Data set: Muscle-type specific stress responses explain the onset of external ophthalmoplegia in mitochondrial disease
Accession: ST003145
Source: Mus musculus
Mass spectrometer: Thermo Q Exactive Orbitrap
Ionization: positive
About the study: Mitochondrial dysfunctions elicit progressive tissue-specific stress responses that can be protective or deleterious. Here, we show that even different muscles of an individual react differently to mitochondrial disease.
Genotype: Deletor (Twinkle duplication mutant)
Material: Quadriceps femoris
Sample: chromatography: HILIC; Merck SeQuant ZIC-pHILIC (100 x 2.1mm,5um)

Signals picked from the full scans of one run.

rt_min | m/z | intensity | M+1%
7.59 | 193.134 | 2.7e5 | -
7.59 | 184.044 | 2.3e5 | -
7.59 | 434.122 | 2.2e5 | -
7.59 | 101.060 | 1.6e5 | -
7.59 | 208.134 | 1.4e5 | -
7.59 | 229.064 | 1.3e5 | -
7.59 | 143.082 | 1.3e5 | -
7.59 | 384.214 | 1.2e5 | -
7.59 | 100.051 | 1.1e5 | -
7.59 | 89.107 | 9.9e4 | -
7.59 | 170.081 | 9.8e4 | -
7.59 | 246.134 | 9.7e4 | -
7.59 | 131.118 | 9.7e4 | -
7.59 | 551.184 | 9.5e4 | -
7.59 | 235.093 | 8.6e4 | -
7.59 | 141.051 | 7.9e4 | -
7.61 | 86.060 | 5.0e5 | -
7.61 | 72.081 | 4.0e5 | -
7.61 | 239.008 | 1.5e5 | -
7.63 | 205.119 | 2.6e5 | -
7.63 | 250.110 | 9.6e4 | -
7.63 | 239.103 | 9.5e4 | -
7.63 | 327.195 | 8.5e4 | -
7.65 | 327.177 | 2.4e5 | -
7.65 | 296.124 | 1.3e5 | -
7.65 | 192.175 | 1.3e5 | -
7.65 | 306.264 | 1.3e5 | -
7.65 | 213.112 | 1.2e5 | -
7.65 | 290.160 | 9.9e4 | -
7.65 | 261.121 | 8.8e4 | -
7.67 | 70.065 | 1.8e5 | -
7.67 | 180.079 | 1.1e5 | -
7.67 | 236.150 | 1.1e5 | -
7.67 | 339.213 | 9.8e4 | -
7.69 | 99.081 | 1.5e6 | -
7.69 | 112.051 | 9.7e5 | -
7.69 | 255.145 | 6.8e5 | 15
7.69 | 315.159 | 4.1e5 | -
7.69 | 182.103 | 2.3e5 | -
7.69 | 180.087 | 2.2e5 | -
